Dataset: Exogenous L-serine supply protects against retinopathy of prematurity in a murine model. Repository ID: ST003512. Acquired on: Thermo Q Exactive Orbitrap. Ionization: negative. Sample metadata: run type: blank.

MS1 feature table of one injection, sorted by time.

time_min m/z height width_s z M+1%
14.81 166.0609 5.9e3 63 - -
14.81 229.0832 5.7e3 25 - -
14.83 173.0819 1.0e4 29 - -
14.83 138.0659 9.0e3 43 - -
14.83 204.0878 8.2e3 39 - -
14.83 121.0198 7.1e3 25 - -
14.83 183.0663 6.7e3 36 - -
14.83 88.4651 5.6e3 74 - -
14.83 164.0452 5.4e3 37 - -
14.86 196.9026 1.3e4 5 - -
14.86 116.9504 6.5e3 40 - -
14.90 230.5287 1.0e4 8 - -
14.90 84.4564 6.2e3 11 - -
14.90 462.0659 6.1e3 8 - -
14.93 162.8921 1.1e4 12 - -
14.93 160.8913 7.5e3 14 - -
14.95 237.8700 3.4e4 12 - -
14.95 234.8710 3.2e4 14 - -
14.95 242.8717 1.9e4 15 - -
14.95 239.8703 1.9e4 14 - -
14.95 175.0612 1.3e4 8 - -
14.95 107.0238 1.2e4 29 - -
14.95 216.0879 9.4e3 51 - -
14.95 535.0830 6.8e3 10 - -
14.97 236.8694 2.2e4 8 - -
14.97 187.0613 1.2e4 33 - -
14.97 135.0550 7.4e3 40 - -
14.97 191.0925 7.1e3 61 - -
14.97 156.8936 7.1e3 8 - -
14.97 159.8925 6.4e3 7 - -
14.97 318.8472 6.3e3 15 - -
14.97 108.0554 6.2e3 58 - -
14.97 351.8673 6.0e3 56 - -
15.00 119.0395 1.2e4 33 - -
15.00 342.9968 6.1e3 54 - -
15.02 144.0553 1.2e4 19 - -
15.02 161.0455 9.1e3 21 - -
15.02 185.0820 6.0e3 52 - -
15.02 117.0190 5.7e3 18 - -
15.04 172.9162 2.0e4 8 - -
15.04 154.9119 1.0e4 43 - -
15.04 225.0883 8.0e3 23 - -
15.04 188.0565 6.6e3 28 - -
15.04 79.9561 5.9e3 23 - -
15.06 121.0506 3.7e4 40 - -
15.06 189.0770 1.5e4 29 - -
15.06 172.0616 1.3e4 29 - -
15.06 146.0710 1.1e4 30 - -
15.06 149.0455 1.1e4 17 - -
15.06 158.0458 8.8e3 19 - -
15.06 106.0198 8.3e3 39 - -
15.06 125.0343 7.3e3 50 - -
15.06 210.0773 7.2e3 48 - -
15.06 212.0930 6.8e3 40 - -
15.06 84.4564 6.4e3 36 - -
15.06 165.0768 6.0e3 44 - -
15.06 164.0816 5.5e3 44 - -
15.06 174.9731 5.5e3 12 - -
15.09 196.0616 5.5e3 36 - -
15.11 89.0133 7.9e3 28 - -
15.11 228.0879 6.9e3 34 - -
15.13 116.9498 1.0e4 26 - -
15.16 156.0553 7.1e3 34 - -
15.18 192.9101 3.4e4 62 - -
15.18 196.9033 1.2e4 22 - -
15.18 350.8595 9.9e3 25 - -
15.18 126.0295 9.8e3 137 - -
15.18 176.8939 9.0e3 52 - -
15.18 146.0346 7.8e3 39 - -
15.18 84.4578 6.6e3 12 - -
15.18 137.0343 6.2e3 58 - -
15.20 148.0503 3.8e4 39 - -
15.20 92.0242 3.5e4 18 - -
15.20 136.0503 3.3e4 28 - -
15.20 99.9245 2.7e4 70 - -
15.20 134.0346 2.6e4 39 - -
15.20 90.0086 2.6e4 19 - -
15.20 130.0397 2.5e4 39 - -
15.20 159.0663 2.4e4 29 - -
15.20 118.9256 1.9e4 37 - -
15.20 108.0190 1.8e4 5 - -
15.20 236.9517 1.8e4 36 - -
15.20 149.0455 1.8e4 7 - -
15.20 175.0613 1.7e4 21 - -
15.20 160.0502 1.3e4 19 - -
15.20 273.8822 1.2e4 44 - -
15.20 121.0394 1.2e4 25 - -
15.20 177.0769 1.2e4 30 - -
15.20 161.0456 1.1e4 11 - -
15.20 184.0616 9.6e3 53 - -
15.20 93.0082 8.9e3 32 - -
15.20 161.0819 7.7e3 36 - -
15.20 121.0198 6.6e3 30 - -
15.20 143.0349 6.4e3 30 - -
15.20 162.0772 6.3e3 26 - -
15.20 152.0452 5.9e3 43 - -
15.20 174.0772 5.9e3 54 - -
15.20 203.0925 5.9e3 36 - -
15.22 196.9014 1.9e4 26 - -
15.22 74.9925 1.3e4 29 - -
15.22 97.0394 7.0e3 69 - -
15.25 209.0080 3.6e4 10 - -
15.25 235.9524 2.0e4 178 - -
15.27 332.8830 7.6e3 50 - -
15.29 171.0664 2.4e4 39 - -
15.29 105.0445 2.4e4 37 - -
15.29 118.0397 2.3e4 39 - -
15.29 198.0772 1.2e4 33 - -
15.29 202.0722 1.2e4 11 - -
15.29 108.0384 9.5e3 37 - -
15.29 173.0455 8.7e3 45 - -
15.29 243.0989 6.5e3 40 - -
15.29 174.0659 6.1e3 45 - -
15.29 353.2147 5.5e3 22 - -
15.31 162.0659 1.2e4 11 - -
15.31 213.0882 9.8e3 27 - -
15.31 149.0455 9.6e3 11 - -
15.31 196.9749 8.9e3 10 - -
15.31 133.0394 8.8e3 29 - -
15.31 201.0769 8.7e3 18 - -
15.31 106.0592 8.0e3 32 - -
15.31 111.0187 7.5e3 116 - -
15.31 84.4580 7.0e3 36 - -
15.31 166.9560 6.7e3 59 - -
15.31 255.0989 5.6e3 36 - -
15.34 172.9165 2.2e4 14 - -
15.34 136.9352 1.6e4 97 - -
15.34 259.8886 1.0e4 14 - -
15.34 76.9569 9.1e3 10 - -
15.34 216.8291 8.6e3 10 - -
15.34 100.0391 5.5e3 54 - -
15.36 114.9004 6.1e3 66 - -
15.38 172.9972 2.4e4 25 - -
15.38 176.9279 1.9e4 161 - -
15.38 207.8288 5.9e3 11 - -
15.41 205.8313 1.8e4 14 - -
15.41 132.8665 7.7e3 19 - -
15.41 283.0301 7.2e3 112 - -
15.41 173.9607 6.3e3 50 - -
15.45 172.9151 3.0e4 19 - -
15.45 172.9987 2.1e4 15 - -
15.45 118.9919 1.4e4 106 - -
15.45 154.9108 1.4e4 56 - -
15.45 76.9564 1.2e4 120 - -
15.48 211.0725 6.2e3 41 - -
15.48 89.0133 5.6e3 18 - -
15.48 119.0601 5.4e3 19 - -
15.52 184.9930 1.3e4 135 - -
15.52 225.0882 8.0e3 8 - -
15.52 164.0341 7.1e3 21 - -
15.52 371.8673 6.9e3 76 - -
15.52 140.9642 6.1e3 44 - -
15.52 78.3643 5.8e3 12 - -
15.52 309.1521 5.5e3 30 - -
15.55 176.8939 8.7e3 48 - -
15.55 256.9014 5.5e3 76 - -
15.57 149.0456 9.1e3 14 - -
15.57 135.0299 7.6e3 72 - -
15.57 93.0082 5.8e3 12 - -
15.59 175.0612 1.1e4 14 - -
15.59 78.3633 6.9e3 10 - -
15.62 106.0200 6.3e3 26 - -
15.62 174.9731 5.7e3 80 - -
15.62 341.1078 5.5e3 50 - -
15.64 84.4573 6.6e3 34 - -
15.64 118.9169 6.2e3 55 - -
15.71 356.0478 6.7e3 15 2 64
15.73 188.9380 1.6e4 168 - -
15.73 358.0172 5.5e3 7 - -
15.75 342.0432 3.7e4 8 1 13
15.75 240.0502 2.5e4 8 - -
15.75 110.0235 1.5e4 8 - -
15.75 364.0255 1.1e4 10 - -
15.75 116.9042 7.0e3 103 - -
15.75 118.9314 5.4e3 52 - -
15.78 94.9955 3.4e4 14 - -
15.78 210.9126 1.8e4 161 - -
15.78 74.9925 1.2e4 14 - -
15.78 221.8151 6.2e3 34 - -
15.80 147.0284 8.7e3 11 - -
15.82 121.0198 7.0e3 22 - -
15.84 311.9006 2.2e4 129 - -
15.84 148.9718 1.5e4 74 - -
15.84 250.9805 5.4e3 59 - -
15.89 313.9300 1.7e4 142 - -
15.89 172.9277 8.4e3 14 - -
15.89 316.9268 6.7e3 28 - -
15.96 76.9568 1.1e4 36 - -
15.98 172.9159 3.2e4 50 - -
15.98 154.9116 1.5e4 29 - -
15.98 118.9925 1.4e4 26 - -
16.00 94.9954 2.9e4 8 - -
16.00 147.0284 1.1e4 12 - -
16.03 136.9351 1.8e4 48 - -
16.03 116.9505 7.2e3 36 - -
16.05 228.9307 1.2e4 92 - -
16.05 358.8793 5.9e3 40 - -
16.05 305.9265 5.7e3 84 - -
16.07 121.0198 6.7e3 12 - -
16.12 156.9502 1.5e4 143 - -
16.14 162.9587 2.2e4 154 - -
16.14 156.9536 2.0e4 160 - -
16.14 228.9143 2.0e4 103 - -
16.14 216.9205 1.1e4 18 - -
16.14 238.8876 9.2e3 81 - -
16.14 117.0000 8.7e3 212 - -
16.14 198.9530 8.3e3 26 - -
16.14 178.9327 6.2e3 76 - -
16.17 196.9032 1.3e4 14 - -
16.17 196.9353 6.4e3 17 - -
16.19 235.9200 5.6e3 33 - -
16.19 341.1080 5.3e3 34 - -
16.21 274.8796 1.1e4 72 - -
16.21 258.9569 5.9e3 59 - -
16.21 116.9048 5.8e3 17 - -
16.24 122.9662 1.2e4 146 - -
16.24 222.0291 5.4e3 76 - -
16.26 312.8979 1.5e4 95 - -
16.26 74.9925 1.3e4 40 - -
16.26 187.1075 1.1e4 193 - -
16.26 197.9963 9.3e3 145 - -
16.26 121.0198 6.6e3 7 - -
16.26 173.9606 6.4e3 8 - -
16.26 314.8725 6.3e3 36 - -
16.26 180.9902 6.0e3 37 - -
16.30 370.8678 2.7e4 139 - -
16.30 119.0388 1.4e4 76 - -
16.30 216.9205 9.8e3 10 - -
16.30 134.9592 8.3e3 62 - -
16.30 257.9596 7.5e3 70 - -
16.30 84.4583 7.2e3 12 - -
16.30 192.9837 6.8e3 62 - -
16.33 250.9052 8.7e3 54 - -
16.33 196.9349 8.0e3 69 - -
16.33 180.9567 7.9e3 56 - -
16.33 78.3643 5.9e3 34 - -
16.35 197.9926 3.1e4 154 1 16
16.35 218.9751 1.5e4 91 - -
16.35 226.9494 1.1e4 138 - -
16.35 300.9031 7.1e3 36 - -
16.35 356.0478 6.2e3 18 - -
16.35 148.9605 6.0e3 76 - -
16.35 295.8868 5.4e3 18 - -
16.37 293.8901 3.1e4 148 - -
16.37 84.9499 1.0e4 40 - -
16.37 167.9857 6.7e3 59 - -
16.37 372.8647 5.7e3 34 - -
16.37 228.9570 5.5e3 48 - -
16.40 131.0349 7.7e3 15 - -
16.40 221.8166 5.8e3 44 - -
16.42 244.9600 2.4e4 167 - -
16.42 304.9268 2.2e4 120 - -
16.42 154.9804 1.5e4 26 - -
16.42 273.8822 1.1e4 63 - -
16.42 212.9367 7.9e3 110 - -
16.42 330.8626 5.4e3 21 - -
16.44 254.9056 1.2e4 138 - -
16.44 195.9381 1.1e4 146 - -
16.44 175.9529 9.9e3 73 - -
16.44 190.9293 9.7e3 63 - -
16.46 234.9313 2.2e4 124 - -
16.46 198.9899 1.9e4 88 - -
16.46 262.9064 9.9e3 98 - -
16.46 157.0508 7.4e3 14 - -
16.46 270.8796 5.5e3 30 - -
16.49 204.9120 1.4e4 146 - -
16.49 234.9278 8.0e3 55 - -
16.51 192.9019 7.1e3 33 - -
16.51 214.9129 6.0e3 66 - -
16.53 172.9151 3.2e4 10 - -
16.53 294.8871 2.6e4 103 - -
16.53 334.9375 2.1e4 134 - -
16.53 222.9137 2.1e4 141 - -
16.53 154.9106 1.4e4 29 - -
16.53 268.9070 1.0e4 123 - -
16.53 78.9730 7.2e3 30 - -
16.53 244.9047 6.9e3 117 - -
16.53 178.9615 5.8e3 21 - -
16.53 190.9174 5.4e3 48 - -
16.56 221.0295 3.5e4 159 - -
16.56 150.9367 1.8e4 135 - -
16.56 188.9643 1.7e4 165 - -
16.56 216.9206 9.4e3 15 - -
16.56 164.9380 5.4e3 22 - -
16.58 94.9630 3.7e4 8 - -
16.58 172.9987 2.4e4 12 - -
16.58 167.9820 2.1e4 165 - -
16.58 154.9816 1.2e4 12 - -
16.58 76.9812 9.8e3 21 - -
16.63 208.9334 2.5e4 194 - -
16.63 74.9925 1.3e4 16 - -
16.63 286.9109 1.1e4 32 - -
16.63 277.1434 9.0e3 11 - -
16.65 414.8744 8.8e3 7 - -
16.67 236.9094 1.9e4 5 - -
16.67 176.9424 1.6e4 10 - -
16.67 299.1478 1.5e4 27 - -
16.67 337.8970 1.2e4 7 - -
16.69 456.8200 2.2e4 31 - -
16.69 207.0109 1.9e4 34 - -
16.69 258.9491 1.5e4 7 - -
16.69 95.9748 1.3e4 28 - -
16.69 279.8507 1.2e4 15 - -
16.69 112.9359 1.2e4 12 - -
16.69 195.9124 1.1e4 30 - -
16.69 472.7939 9.0e3 24 - -
16.69 314.8870 7.0e3 7 - -
16.69 88.4642 6.5e3 10 - -
16.69 121.0198 6.1e3 60 - -
16.72 82.9529 2.3e4 468 - -
16.72 265.1469 1.9e4 56 - -
16.72 84.4588 1.3e4 8 - -
16.72 262.8768 1.1e4 19 - -
16.72 68.0129 1.1e4 16 - -
16.72 96.9413 1.1e4 18 - -
16.72 88.4649 1.0e4 24 - -
16.72 295.1364 9.5e3 20 - -
16.72 78.3632 9.2e3 18 - -
16.72 134.0063 8.7e3 26 - -
16.72 163.0236 8.3e3 14 - -
16.72 462.1836 8.0e3 30 - -
16.72 176.9330 8.0e3 14 - -
16.72 69.8977 7.3e3 10 - -
16.72 223.0449 7.1e3 8 - -
16.72 253.9134 6.7e3 16 - -
16.72 100.6526 6.6e3 19 - -
16.72 139.9976 6.5e3 38 - -
16.72 78.3633 6.3e3 83 - -
16.74 299.8568 2.3e4 7 - -
16.74 196.8936 2.0e4 19 - -
16.74 111.0074 2.0e4 22 - -
16.74 396.8342 1.9e4 12 - -
16.74 538.7177 1.5e4 14 - -
16.74 294.8483 1.5e4 16 - -
16.74 400.8712 1.3e4 11 - -
16.74 338.8500 1.2e4 15 - -
16.74 300.8617 1.1e4 9 - -
16.74 337.1833 1.1e4 27 - -
16.74 323.1676 9.8e3 26 - -
16.74 560.7000 9.7e3 9 - -
16.74 556.7662 9.4e3 5 - -
16.74 538.7284 9.1e3 7 - -
16.74 157.9296 8.6e3 7 - -
16.74 139.9368 7.1e3 18 - -
16.74 160.9283 6.5e3 8 - -
16.74 187.1653 6.4e3 20 - -
16.74 279.5927 6.0e3 33 - -
16.74 278.8446 5.6e3 17 - -
16.74 87.2982 5.4e3 25 - -
16.74 156.9255 5.3e3 9 - -
16.76 426.9409 3.5e4 8 - -
16.76 318.8721 3.5e4 8 - -
16.76 287.8330 2.5e4 13 - -
16.76 146.9197 2.5e4 13 - -
16.76 358.8498 2.4e4 16 - -
16.76 148.9243 2.2e4 8 - -
16.76 274.8713 2.0e4 16 - -
16.76 357.0242 2.0e4 7 - -
16.76 143.9143 1.7e4 50 - -
16.76 338.8158 1.6e4 7 - -
16.76 300.8541 1.5e4 8 - -
16.76 78.3634 1.5e4 11 - -
16.76 274.9527 1.5e4 12 - -
16.76 516.7358 1.4e4 7 - -
16.76 237.8792 1.4e4 5 - -
16.76 342.8643 1.3e4 15 - -
16.76 436.8923 1.2e4 12 - -
16.76 239.9086 1.2e4 7 - -
16.76 454.8125 1.2e4 7 - -
16.76 309.1521 1.2e4 19 - -
16.76 516.7457 1.0e4 11 - -
16.76 183.0102 1.0e4 29 - -
16.76 213.0110 1.0e4 27 - -
16.76 474.8115 1.0e4 12 - -
16.76 353.2147 9.9e3 23 - -
16.76 79.9561 9.9e3 16 - -
16.76 175.9357 9.4e3 11 - -
16.76 762.6526 9.3e3 11 - -
16.76 326.8364 9.2e3 15 - -
16.76 88.4660 9.2e3 18 - -
16.76 541.7250 8.9e3 16 - -
16.76 419.8455 8.5e3 12 - -
16.76 278.8707 8.3e3 19 - -
16.76 136.9471 8.3e3 12 - -
16.76 588.6999 8.0e3 22 - -
16.76 98.9630 7.7e3 11 - -
16.76 522.7414 7.5e3 8 - -
16.76 69.8724 7.0e3 22 - -
16.76 157.2704 6.8e3 18 - -
16.76 78.3325 6.6e3 20 - -
16.76 629.0772 6.5e3 15 - -
16.76 236.9168 6.3e3 18 - -
16.76 95.9840 5.8e3 30 - -
16.76 226.8746 5.6e3 15 - -
16.78 249.8753 3.3e4 16 - -
16.78 544.7358 1.8e4 15 - -
16.78 224.8765 1.3e4 22 - -
16.78 115.0023 1.0e4 16 - -
16.78 406.8819 1.0e4 12 - -
16.78 138.9310 9.8e3 8 - -
